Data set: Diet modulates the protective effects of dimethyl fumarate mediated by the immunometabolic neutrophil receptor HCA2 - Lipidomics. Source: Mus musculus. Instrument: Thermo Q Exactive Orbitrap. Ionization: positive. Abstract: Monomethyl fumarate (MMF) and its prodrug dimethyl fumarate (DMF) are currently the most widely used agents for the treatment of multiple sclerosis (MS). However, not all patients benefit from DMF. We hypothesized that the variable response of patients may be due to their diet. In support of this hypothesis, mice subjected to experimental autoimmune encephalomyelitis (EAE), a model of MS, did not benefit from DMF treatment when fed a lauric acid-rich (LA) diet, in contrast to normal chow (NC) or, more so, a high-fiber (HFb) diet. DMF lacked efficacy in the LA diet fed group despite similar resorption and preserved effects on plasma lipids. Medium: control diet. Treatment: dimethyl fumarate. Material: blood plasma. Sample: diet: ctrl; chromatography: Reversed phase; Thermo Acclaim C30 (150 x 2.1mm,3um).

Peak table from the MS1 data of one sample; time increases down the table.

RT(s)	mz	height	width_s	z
1190	892.7937	8.6e5	8	-
1192	1048.8293	1.4e6	27	1
1192	675.5325	4.3e5	17	-
1195	938.7921	9.2e6	10	1
1195	937.7946	7.5e6	13	-
1195	969.7133	5.9e6	16	1
1195	1105.6856	3.4e6	10	-
1195	914.7774	3.3e6	16	1
1195	1027.7736	2.7e6	16	1
1195	571.4708	2.2e6	10	-
1195	888.7658	2.0e6	22	1
1195	1785.4748	1.8e6	14	-
1198	1723.4701	4.3e6	19	1
1198	1926.5466	8.1e5	19	-
1200	930.7602	1.0e7	13	-
1200	1773.4899	9.4e6	13	1
1200	649.5185	8.3e6	13	1
1200	1875.5355	6.9e6	13	1
1200	1823.5071	6.8e6	10	1
1200	1880.4884	6.7e6	13	1
1200	961.7995	5.7e6	30	1
1200	967.7133	5.2e6	13	1
1200	987.8115	4.9e6	19	1
1200	1019.7288	3.0e6	13	1
1200	912.7768	2.8e6	24	-
1200	871.8454	2.2e6	21	-
1200	871.6865	1.7e6	19	-
1200	1901.5442	1.4e6	30	-
1203	1829.4527	9.6e6	13	-
1203	941.6986	6.4e6	16	1
1203	984.7996	2.3e6	16	-
1203	806.7220	2.1e6	21	1
1203	780.7074	1.2e6	27	1
1203	1903.5601	1.1e6	16	-
1203	1155.7026	1.1e6	10	-
1205	1049.8980	2.6e6	21	1
1205	1908.5148	1.5e6	19	1
1208	889.7255	7.2e6	11	-
1208	1075.9132	4.9e6	19	1
1208	561.4871	2.7e6	19	-
